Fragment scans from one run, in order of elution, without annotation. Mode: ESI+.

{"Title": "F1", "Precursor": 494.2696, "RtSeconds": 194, "mz": [89.057, 124.078, 133.086, 137.061, 144.078, 166.090, 177.110, 188.102, 210.117, 232.129, 254.142, 276.158, 298.169, 320.175, 417.128, 475.263, 483.275, 483.781, 491.260, 491.767, 492.286, 494.269], "intensity": [0.06, 0.01, 0.11, 0.01, 0.03, 0.06, 0.05, 0.06, 0.07, 0.10, 0.04, 0.03, 0.02, 0.01, 0.01, 0.02, 0.08, 0.03, 0.13, 0.07, 0.03, 1.00]}

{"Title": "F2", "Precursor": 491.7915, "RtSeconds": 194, "mz": [89.058, 133.085, 135.078, 144.075, 155.107, 166.087, 177.112, 188.102, 199.120, 210.115, 219.121, 232.129, 233.067, 243.151, 254.144, 276.160, 435.224, 453.299, 461.266, 475.244, 483.270, 483.773], "intensity": [1.00, 0.82, 0.15, 0.38, 0.14, 0.14, 0.37, 0.62, 0.14, 0.62, 0.14, 0.19, 0.13, 0.17, 0.25, 0.17, 0.11, 0.12, 0.13, 0.12, 0.54, 0.26]}

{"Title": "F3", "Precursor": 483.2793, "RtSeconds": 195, "mz": [80.052, 89.058, 103.040, 117.090, 133.085, 144.076, 155.100, 163.113, 166.090, 173.076, 177.111, 178.114, 185.085, 188.101, 210.116, 221.140, 222.140, 232.136, 254.141, 472.278, 481.237, 481.269], "intensity": [0.15, 0.53, 0.13, 0.16, 1.00, 0.57, 0.21, 0.10, 0.72, 0.13, 0.54, 0.14, 0.14, 0.33, 0.22, 0.19, 0.10, 0.15, 0.14, 0.10, 0.40, 0.22]}

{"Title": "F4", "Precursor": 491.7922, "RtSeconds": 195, "mz": [89.058, 111.077, 133.085, 161.128, 166.090, 167.110, 180.102, 188.103, 199.143, 210.121, 221.135, 232.127, 254.136, 257.152, 333.138, 463.872, 483.283, 483.802, 489.168, 489.213, 489.253, 489.317], "intensity": [0.82, 0.32, 0.93, 0.36, 0.35, 0.36, 0.31, 1.00, 0.41, 0.67, 0.31, 0.36, 0.43, 0.32, 0.40, 0.36, 0.70, 0.33, 0.54, 0.54, 0.60, 0.40]}

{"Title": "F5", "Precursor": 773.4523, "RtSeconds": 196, "mz": [89.062, 235.150, 319.111, 351.210, 365.190, 381.168, 383.684, 389.190, 424.217, 437.255, 447.240, 485.169, 495.256, 560.958, 622.259, 753.479, 769.241, 769.482, 769.869, 770.496, 771.386, 773.449], "intensity": [0.01, 0.01, 0.01, 0.03, 0.01, 0.01, 0.01, 0.02, 0.01, 0.01, 0.02, 0.02, 0.02, 0.01, 0.01, 0.01, 0.01, 0.03, 0.01, 0.02, 0.01, 1.00]}

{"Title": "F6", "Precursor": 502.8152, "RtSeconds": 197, "mz": [89.057, 90.062, 121.100, 124.077, 131.077, 133.085, 144.076, 155.096, 166.090, 177.109, 188.102, 199.124, 210.116, 217.146, 221.135, 232.130, 243.150, 254.141, 309.193, 485.292, 494.303, 501.247], "intensity": [1.00, 0.12, 0.08, 0.07, 0.06, 0.64, 0.28, 0.06, 0.14, 0.32, 0.27, 0.10, 0.20, 0.06, 0.28, 0.21, 0.13, 0.17, 0.07, 0.07, 0.07, 0.06]}

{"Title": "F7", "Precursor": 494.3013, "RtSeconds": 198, "mz": [87.040, 89.058, 102.066, 124.077, 131.064, 133.085, 134.085, 143.110, 146.092, 155.098, 168.106, 177.068, 177.111, 199.126, 221.139, 239.124, 243.153, 265.162, 266.170, 267.158, 491.260, 492.259], "intensity": [0.08, 1.00, 0.13, 0.10, 0.07, 0.87, 0.07, 0.05, 0.21, 0.54, 0.06, 0.05, 0.68, 0.53, 0.21, 0.07, 0.08, 0.07, 0.05, 0.06, 0.14, 0.07]}

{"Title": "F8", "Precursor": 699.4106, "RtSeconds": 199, "mz": [133.097, 151.036, 181.049, 305.164, 335.180, 349.183, 351.199, 355.149, 368.213, 379.140, 416.174, 439.206, 498.408, 688.395, 688.891, 696.369, 696.461, 696.871, 696.909, 697.292, 697.393, 699.415], "intensity": [0.02, 0.02, 0.04, 0.02, 0.02, 0.02, 0.02, 0.02, 0.02, 0.02, 0.02, 0.02, 0.02, 0.02, 0.02, 0.08, 0.02, 0.03, 0.02, 0.02, 0.04, 1.00]}

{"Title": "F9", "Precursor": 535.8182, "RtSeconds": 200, "mz": [89.058, 102.075, 133.086, 144.077, 159.100, 166.088, 184.072, 188.103, 193.087, 221.140, 232.127, 254.142, 261.112, 265.161, 276.156, 345.166, 347.125, 358.188, 393.229, 499.269, 524.821, 527.299], "intensity": [0.95, 0.15, 1.00, 0.17, 0.21, 0.21, 0.23, 0.19, 0.16, 0.35, 0.59, 0.34, 0.19, 0.24, 0.25, 0.17, 0.20, 0.26, 0.15, 0.17, 0.18, 0.66]}

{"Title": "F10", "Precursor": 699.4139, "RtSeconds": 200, "mz": [89.057, 133.086, 135.089, 140.052, 177.110, 181.048, 182.056, 184.068, 203.071, 293.100, 316.170, 343.099, 351.218, 367.219, 408.968, 493.265, 696.417, 696.901, 697.247, 697.390, 697.881, 699.414], "intensity": [0.02, 0.03, 0.02, 0.01, 0.03, 0.13, 0.02, 0.02, 0.02, 0.01, 0.01, 0.03, 0.04, 0.01, 0.01, 0.02, 0.02, 0.02, 0.02, 0.06, 0.02, 1.00]}

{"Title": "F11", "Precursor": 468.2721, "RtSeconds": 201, "mz": [89.058, 133.086, 135.079, 151.073, 175.096, 177.115, 185.116, 188.105, 221.140, 241.114, 255.116, 265.107, 265.145, 295.150, 296.124, 301.124, 349.164, 350.128, 351.179, 449.252, 465.242, 466.245], "intensity": [0.50, 0.37, 0.16, 0.19, 0.17, 0.42, 0.16, 0.17, 0.14, 0.18, 0.14, 0.20, 0.17, 0.14, 0.13, 0.22, 0.15, 0.13, 0.23, 0.29, 1.00, 0.40]}

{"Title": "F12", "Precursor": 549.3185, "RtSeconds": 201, "mz": [87.042, 89.058, 133.085, 144.077, 155.097, 166.090, 177.110, 178.111, 188.103, 199.126, 210.118, 221.140, 232.129, 254.147, 276.157, 298.168, 309.181, 321.167, 538.834, 546.840, 547.342, 549.314], "intensity": [0.12, 0.62, 1.00, 0.22, 0.06, 0.41, 0.38, 0.07, 0.42, 0.16, 0.41, 0.26, 0.23, 0.13, 0.15, 0.06, 0.06, 0.06, 0.06, 0.08, 0.09, 0.18]}
